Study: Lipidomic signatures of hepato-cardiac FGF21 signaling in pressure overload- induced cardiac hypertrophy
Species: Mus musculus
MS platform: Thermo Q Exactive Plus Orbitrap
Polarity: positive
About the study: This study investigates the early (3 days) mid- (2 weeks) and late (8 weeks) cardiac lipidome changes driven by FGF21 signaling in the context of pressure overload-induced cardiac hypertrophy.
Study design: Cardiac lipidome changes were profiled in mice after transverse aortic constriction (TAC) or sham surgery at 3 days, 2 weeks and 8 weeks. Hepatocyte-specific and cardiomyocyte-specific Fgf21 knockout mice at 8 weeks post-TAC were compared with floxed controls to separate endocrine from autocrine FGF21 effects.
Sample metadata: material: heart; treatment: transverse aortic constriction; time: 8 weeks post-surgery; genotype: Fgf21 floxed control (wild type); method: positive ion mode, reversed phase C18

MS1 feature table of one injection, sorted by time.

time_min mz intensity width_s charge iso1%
5.63 764.5237 1.9e7 8 1 47
5.63 814.5393 7.1e6 9 1 48
5.63 738.5077 2.9e6 9 1 50
5.69 776.5237 6.0e6 11 1 44
5.69 235.1918 2.5e6 47 - -
5.69 264.2182 2.1e6 24 - -
5.72 790.5394 1.2e7 9 1 49
5.75 744.5548 1.3e7 7 1 45
5.75 794.5708 5.4e6 9 1 46
5.75 816.5908 2.0e6 9 1 50
5.78 858.6019 2.4e6 8 - -
5.78 828.5506 2.2e6 23 1 57
5.81 703.5765 1.4e8 8 1 41
5.85 806.5654 2.9e9 10 1 47
5.85 184.0734 5.4e7 12 1 4
5.85 201.7664 1.9e6 10 - -
5.88 740.5235 9.6e6 12 1 47
5.88 369.3514 3.8e6 10 1 27
5.88 651.5354 1.6e6 8 - -
5.88 790.5771 1.5e6 14 1 59
5.91 772.5291 4.3e7 10 1 45
5.97 706.5395 2.2e7 9 1 41
5.97 770.5709 5.3e6 15 1 50
6.00 778.5764 1.7e6 9 1 56
6.04 832.5835 2.8e8 9 1 49
6.04 746.5131 2.2e6 9 1 49
6.10 729.5916 1.1e7 10 1 39
6.10 182.1542 3.5e6 108 1 12
6.14 951.6445 3.6e6 10 1 58
6.14 190.1340 2.0e6 27 - -
6.14 264.2181 1.9e6 19 - -
6.14 185.1286 1.8e6 47 - -
6.14 252.1229 1.7e6 27 - -
6.14 247.1805 1.4e6 23 - -
6.17 836.5444 4.0e7 10 1 50
6.17 734.5133 3.2e6 8 1 49
6.17 792.5538 2.2e6 10 - -
6.17 202.1439 1.5e6 12 - -
6.20 732.5554 5.6e7 12 1 43
6.20 766.5750 4.8e6 14 1 53
6.20 651.5356 1.8e6 22 1 56
6.26 764.5237 8.0e8 10 1 47
6.26 627.5357 4.5e7 10 1 45
6.26 858.6012 1.2e7 8 1 49
6.26 904.5918 9.8e6 10 1 59
6.26 623.5041 8.5e6 10 1 44
6.26 887.5651 8.4e6 10 1 54
6.26 879.6228 6.7e6 12 1 57
6.26 946.6387 3.8e6 8 1 46
6.26 1002.6646 2.5e6 10 1 54
6.30 782.5680 1.4e9 10 1 49
6.36 722.5132 6.1e6 10 1 48
6.36 748.5293 5.0e6 8 - -
6.40 808.5841 4.2e8 12 1 52
6.40 237.1709 5.3e6 14 - -
6.43 790.5380 4.0e8 10 1 46
6.43 905.6388 4.6e6 10 1 57
6.43 774.5445 2.7e6 10 1 47
6.43 742.5762 1.4e6 10 1 38
6.46 820.5846 2.4e7 10 1 51
6.46 705.5919 2.2e7 8 1 44
6.46 649.5200 4.4e6 10 1 44
6.49 603.5354 9.1e6 8 1 47
6.49 863.5652 1.4e6 10 - -
6.56 758.5660 1.5e9 12 1 43
6.56 790.5735 3.6e8 10 1 53
6.56 184.0735 4.2e7 14 1 5
6.56 577.5198 3.6e7 10 1 38
6.56 834.6016 1.3e7 14 1 54
6.56 766.5585 7.6e6 10 1 35
6.56 749.5346 3.7e6 12 1 36
6.59 864.6335 2.5e6 12 1 66
6.59 780.5529 1.7e6 12 1 47
6.62 812.5436 3.0e6 16 1 50
6.66 724.5291 4.7e6 10 1 48
6.69 816.5555 4.4e6 10 1 55
6.69 838.5603 2.0e6 14 1 47
6.72 820.5857 8.9e7 12 1 50
6.72 816.5913 3.0e7 12 1 53
6.72 717.5921 1.5e7 10 1 40
6.75 784.5834 3.8e8 12 1 44
6.75 740.5246 6.8e7 10 1 44
6.75 651.5358 4.5e6 11 1 45
6.75 867.5870 2.5e6 10 1 57
6.75 850.5607 1.8e6 11 1 63
6.75 855.6233 1.7e6 10 - -
6.79 965.6603 2.6e6 11 1 60
6.85 720.5552 1.3e7 11 1 39
6.85 846.6018 2.3e6 11 1 55
6.88 792.5904 1.1e8 13 1 48
6.88 235.1917 2.1e6 37 - -
6.88 788.5450 1.5e6 17 1 53
6.91 766.5398 7.8e7 13 1 47
6.91 778.5398 6.6e6 11 1 50
6.91 881.6396 1.9e6 13 1 55
6.91 238.1631 1.5e6 69 - -
6.97 629.5512 3.1e6 8 - -
6.97 194.1290 1.5e6 81 - -
7.01 716.5243 4.9e7 10 1 43
7.01 792.5571 8.4e6 8 1 49
7.01 743.6084 3.2e6 10 1 44
7.01 831.6232 1.5e6 8 - -
7.04 808.5859 7.0e7 12 1 51
7.04 818.6068 1.8e7 12 1 53
7.04 1464.0438 3.4e6 10 1 96
7.07 748.5270 4.8e8 9 1 45
7.07 766.5752 4.8e7 11 1 48
7.07 1496.0492 9.5e6 9 1 79
7.07 607.5094 2.9e6 9 1 44
7.07 266.2842 2.6e6 9 - -
7.11 863.6286 5.4e6 11 1 54
7.11 603.5356 3.1e6 22 1 43
7.11 364.2611 2.8e6 9 - -
7.11 385.2738 2.4e6 9 - -
7.11 220.1446 1.8e6 65 - -
7.11 508.2828 1.6e6 9 - -
7.16 746.5720 8.0e6 19 1 43
7.16 242.1863 4.9e6 59 - -
7.16 292.2131 4.2e6 65 - -
7.16 250.2025 2.0e6 61 - -
7.16 234.1602 1.9e6 81 - -
7.19 778.5396 4.2e7 9 1 50
7.19 177.1025 1.6e6 104 - -
7.19 306.2288 1.6e6 65 - -
7.23 742.5402 3.6e7 11 1 44
7.23 263.2230 4.2e6 81 - -
7.23 219.1857 4.0e6 69 - -
7.23 151.1232 3.7e6 81 - -
7.23 180.1497 2.7e6 81 - -
7.23 264.2182 2.3e6 42 - -
7.23 221.1761 2.0e6 81 - -
7.23 273.2073 1.5e6 63 - -
7.23 235.1442 1.3e6 63 - -
7.26 774.5443 2.2e8 10 1 50
7.26 796.5859 2.7e7 12 1 46
7.26 810.6019 1.1e7 14 1 51
7.26 804.5908 4.3e6 12 1 52
7.26 196.1447 2.1e6 25 - -
7.26 202.1440 1.7e6 30 - -
7.26 272.2219 1.6e6 81 - -
7.29 228.1707 1.0e7 59 1 12
7.29 179.1180 5.5e6 65 1 12
7.29 889.6441 2.5e6 10 1 52
7.29 235.1917 2.3e6 25 - -
7.29 214.1551 1.7e6 53 - -
7.29 184.1444 1.6e6 108 - -
7.29 804.5552 1.6e6 12 1 50
7.32 203.1544 3.0e7 81 1 14
7.32 178.1340 5.4e6 63 1 12
7.32 822.6019 5.1e6 11 1 53
7.32 184.1697 4.4e6 81 - -
7.32 208.1809 3.4e6 79 - -
7.32 176.1185 2.9e6 67 - -
7.32 290.2338 2.1e6 63 - -
7.32 266.2338 2.0e6 63 - -
7.32 206.1541 1.9e6 65 - -
7.32 290.2226 1.9e6 61 - -
7.32 277.2386 1.9e6 67 - -
7.32 220.1697 1.8e6 65 - -
7.32 796.5265 1.6e6 13 1 42
7.32 208.1334 1.4e6 61 - -
7.36 292.2494 1.1e7 65 - -
7.36 276.2070 4.3e6 65 - -
7.36 248.1758 3.3e6 63 - -
7.36 260.2121 2.9e6 81 1 16
7.36 251.1754 2.6e6 81 - -
7.36 228.1958 2.5e6 65 - -
7.36 213.1598 2.3e6 67 - -
7.36 263.2118 2.3e6 79 - -
7.36 237.1961 2.2e6 65 - -
7.36 220.1809 1.7e6 81 - -
7.36 215.1392 1.6e6 65 - -
7.36 249.1598 1.5e6 79 - -
7.36 243.1704 1.4e6 63 - -
7.36 291.2178 1.4e6 65 - -
7.36 266.1862 1.4e6 61 - -
7.39 252.2182 4.0e6 79 - -
7.39 238.1550 2.9e6 61 - -
7.39 264.2070 2.7e6 61 - -
7.39 249.1962 1.5e6 65 - -
7.42 750.5447 1.5e7 9 1 46
7.42 157.1417 6.5e6 83 - -
7.42 265.2022 4.1e6 79 - -
7.42 278.2339 3.1e6 65 - -
7.42 196.1810 3.0e6 79 - -
7.42 284.2332 2.7e6 61 - -
7.42 239.1865 1.8e6 63 - -
7.42 240.1706 1.7e6 63 - -
7.42 239.1754 1.5e6 65 - -
7.42 247.1805 1.5e6 67 - -
7.42 199.1524 1.4e6 65 - -
7.42 226.1914 1.4e6 63 - -
7.45 306.2651 4.8e6 65 - -
7.45 253.2022 2.2e6 63 - -
7.45 279.2178 2.2e6 61 - -
7.45 262.1914 2.2e6 65 - -
7.45 267.2542 1.7e6 65 - -
7.45 237.2073 1.5e6 69 - -
7.45 198.1602 1.4e6 77 - -
7.48 222.1602 3.0e7 61 1 13
7.48 236.1758 2.6e7 61 1 14
7.48 742.5758 2.1e7 15 1 45
7.48 768.5914 8.7e6 19 1 50
7.48 256.2019 7.9e6 61 - -
7.48 181.1337 7.9e6 67 - -
7.48 194.1654 6.7e6 65 - -
7.48 270.2175 4.8e6 61 - -
7.48 199.1807 3.5e6 79 - -
7.48 185.1650 2.6e6 81 - -
7.48 199.1443 2.5e6 67 - -
7.48 233.1650 2.2e6 63 - -
7.48 293.2527 1.8e6 63 - -
7.48 201.1599 1.6e6 67 - -
7.48 251.2230 1.5e6 65 - -
7.51 766.5396 1.4e7 15 1 46
7.51 237.1599 1.0e7 65 - -
7.51 166.1228 9.4e6 106 - -
7.51 250.1914 7.2e6 61 1 15
7.51 154.1228 6.7e6 106 - -
7.51 217.1701 6.5e6 65 - -
7.51 221.1650 5.0e6 67 - -
7.51 251.1866 5.0e6 65 - -
7.51 241.1910 4.9e6 65 - -
7.51 241.2022 4.4e6 61 - -
7.51 277.2023 4.3e6 63 - -
7.51 206.1653 4.1e6 106 1 13
7.51 170.1541 3.0e6 106 - -
7.51 261.1961 2.7e6 65 - -
7.51 193.1701 2.2e6 106 - -
7.51 248.2121 2.1e6 63 - -
7.51 190.1341 2.0e6 55 - -
7.51 247.1998 1.9e6 106 - -
7.51 208.1446 1.9e6 61 - -
7.51 283.2491 1.8e6 65 - -
7.51 225.1598 1.7e6 81 - -
7.51 212.1758 1.5e6 77 - -
7.51 275.2230 1.5e6 63 - -
7.51 257.1860 1.4e6 63 - -
7.51 225.1791 1.4e6 104 - -
7.54 772.5865 2.9e7 10 1 47
7.54 794.6072 2.2e7 10 1 50
7.54 804.5915 5.6e6 12 1 54
7.54 777.5640 1.9e6 10 - -
7.54 800.5602 1.5e6 8 - -
7.54 304.2495 1.4e6 67 - -
7.61 810.6026 1.6e7 10 1 53
7.61 798.6033 1.5e6 14 1 46
7.64 724.5289 4.2e7 12 1 42
7.64 820.6247 1.5e6 8 1 53
7.67 834.5964 2.4e9 12 1 49
7.67 184.0734 4.1e7 14 1 6
7.67 837.5916 3.3e6 8 - -
7.67 856.5816 1.4e6 26 - -
7.70 731.6078 6.6e7 10 1 45
7.70 744.5910 1.1e7 14 1 43
7.70 208.7741 1.8e6 10 - -
7.74 754.5386 4.3e6 10 1 57
7.77 750.5440 6.1e7 10 1 46
7.77 860.6154 1.5e7 12 1 53
7.77 768.5550 1.9e6 10 1 51
7.81 762.5439 6.2e6 10 1 52
7.81 790.7737 4.9e6 12 1 67
7.84 734.5705 3.1e8 14 1 46
7.84 1468.1318 5.1e6 10 1 86
7.84 789.7679 2.6e6 14 - -
7.84 780.5549 1.5e6 10 - -
7.90 306.2649 3.9e6 33 - -
7.90 770.6062 3.0e6 15 1 53
7.90 252.1229 1.4e6 29 - -
7.94 267.2541 1.6e6 29 - -
7.94 293.2526 1.5e6 31 - -
7.94 682.5411 1.3e6 11 1 48
7.97 776.5585 1.0e7 11 1 48
7.97 1494.1471 2.2e6 11 1 77
7.97 284.2330 2.1e6 29 - -
8.03 700.5287 2.3e7 10 1 40
8.03 1460.1057 2.1e6 10 1 83
8.06 757.6258 1.8e7 11 1 35
8.06 782.5670 2.4e6 17 1 43
8.10 760.5823 9.8e8 14 1 44
8.10 730.5401 2.7e6 10 1 50
8.10 820.5863 1.4e6 12 1 49
8.10 798.6002 1.3e6 15 1 52
8.13 762.5447 1.6e7 10 1 53
8.13 752.5615 4.5e6 10 1 51
8.13 783.6370 1.5e6 14 1 47
8.20 520.5092 1.4e6 8 - -
8.26 907.6542 8.4e6 16 1 62
8.26 726.5442 6.3e6 16 1 42
8.26 651.5073 1.5e6 10 - -
8.29 792.5537 1.1e9 12 1 48
8.29 810.5992 1.1e9 12 1 51
8.29 651.5354 1.2e7 12 1 45
8.29 818.6039 2.1e6 12 - -
8.29 907.6311 1.3e6 12 1 53
8.36 818.5694 1.6e7 10 1 49
8.42 836.6156 1.9e8 12 1 49
8.42 776.5611 1.4e6 14 - -
8.46 750.5449 8.5e6 15 1 44
8.46 692.5236 1.4e6 10 - -
8.49 848.6171 8.7e6 13 1 54
8.49 235.1917 2.1e6 19 - -
8.49 862.6326 1.3e6 11 1 45
8.55 605.5512 2.0e6 13 1 41
8.58 733.6233 2.5e6 11 1 47
8.65 786.5985 6.3e8 13 1 45
8.65 818.6065 2.4e7 11 1 52
8.65 794.6071 1.7e6 11 1 51
8.68 718.5395 1.2e7 15 1 42
8.68 808.5831 2.5e6 17 1 52
8.71 813.6211 5.8e6 17 1 27
8.78 738.5445 2.1e6 11 1 55
8.81 778.5555 1.8e7 10 1 47
8.81 663.4549 8.4e6 11 1 41
8.81 722.5286 3.8e6 10 1 45
8.81 790.5552 1.3e6 10 - -
8.84 235.1918 2.2e6 17 - -
8.90 768.5540 3.8e8 11 1 47
8.90 848.6176 7.1e7 13 1 54
8.90 745.6238 3.0e7 11 1 46
8.90 883.6548 9.0e6 11 1 50
8.90 627.5359 6.2e6 11 1 43
8.93 771.6390 2.8e6 11 1 59
8.93 764.5613 1.9e6 11 1 40
8.97 718.5761 6.6e6 13 1 42
8.97 790.5371 1.4e6 21 1 55
9.00 794.5708 4.2e7 12 1 47
9.06 748.5866 3.8e6 17 1 46
9.10 806.5707 7.0e6 13 1 51
9.10 634.5415 3.5e6 9 - -
9.16 820.6228 6.1e6 17 1 49
9.22 862.6330 5.0e6 13 1 54
9.25 744.5905 3.4e7 14 1 43
9.25 859.6546 3.1e6 12 1 52
9.25 790.6115 1.4e6 17 1 47
9.28 744.5559 9.4e7 12 1 46
9.28 836.6172 5.0e7 12 1 53
9.28 603.5352 2.0e6 12 1 47
9.32 812.6173 5.3e7 13 1 49
9.32 774.6028 1.4e7 17 1 44
9.32 771.6394 5.4e6 12 1 45
9.35 776.5592 2.9e8 11 1 52
9.35 720.5914 1.2e7 15 1 41
9.35 752.5601 4.9e6 11 1 46
9.35 891.6599 3.7e6 13 1 58
9.35 794.6064 3.4e6 13 1 57
9.35 770.5721 2.1e6 13 1 45
9.35 635.5406 1.8e6 11 1 46
9.35 294.3154 1.7e6 11 - -
9.35 392.2925 1.4e6 9 - -
9.35 385.2738 1.3e6 11 - -
9.41 802.5757 4.8e6 13 1 51
9.44 534.5254 2.8e6 9 1 42
9.44 552.5359 2.1e6 9 - -
9.44 798.5417 1.5e6 25 1 50
9.47 806.5707 2.2e7 13 1 53
9.47 770.6076 1.4e6 19 - -
9.57 824.6176 8.9e6 13 1 51
9.63 746.6072 5.4e6 24 1 47
9.66 658.5413 2.4e6 9 1 40
9.72 850.6334 1.7e6 17 1 53
9.78 235.1918 2.7e6 63 - -
9.82 778.5757 8.4e6 11 1 48
9.91 794.5706 3.0e7 11 1 48
9.94 702.5442 5.9e6 13 1 42
9.98 770.5705 6.9e6 13 1 44
10.00 800.6174 7.9e6 17 1 45
10.03 264.2182 2.3e6 114 - -
10.10 752.5603 3.4e7 11 1 49
10.10 867.6598 1.5e6 11 - -
10.10 774.5417 1.4e6 11 1 51
10.13 838.6332 8.0e6 13 1 51
10.20 778.5754 2.1e7 13 1 48
10.20 862.6331 8.4e6 13 1 56
10.20 782.5703 4.8e6 11 1 45
10.23 759.6387 9.0e7 13 1 48
10.23 785.6540 3.1e6 13 1 53
10.29 264.2180 2.2e6 7 - -
10.29 781.6203 1.9e6 19 1 47
10.35 772.6224 2.1e6 21 1 44
10.41 762.6020 2.4e7 17 1 48
10.44 820.5862 1.4e6 11 - -
10.60 728.5601 1.9e7 11 1 44
10.60 811.6693 1.7e7 13 1 50
10.60 754.5758 2.1e6 13 1 51
10.63 758.5708 1.7e6 13 1 45
10.66 788.6168 2.3e8 17 1 50
10.66 785.6551 2.2e7 15 1 49
10.66 184.0736 6.2e6 17 - -
10.70 780.5922 1.7e6 14 1 51
10.73 790.5763 2.4e6 13 1 47
10.76 810.5993 3.0e6 30 1 43
10.79 796.5860 3.6e6 13 1 53
10.88 820.5860 3.6e6 13 1 56
10.91 235.1917 2.6e6 17 - -
10.98 838.6333 1.8e6 17 1 57
11.04 610.5413 1.7e6 11 - -
11.11 720.5546 1.5e6 15 1 49
11.13 814.6331 5.9e6 34 1 46
11.16 235.1917 2.4e6 9 - -
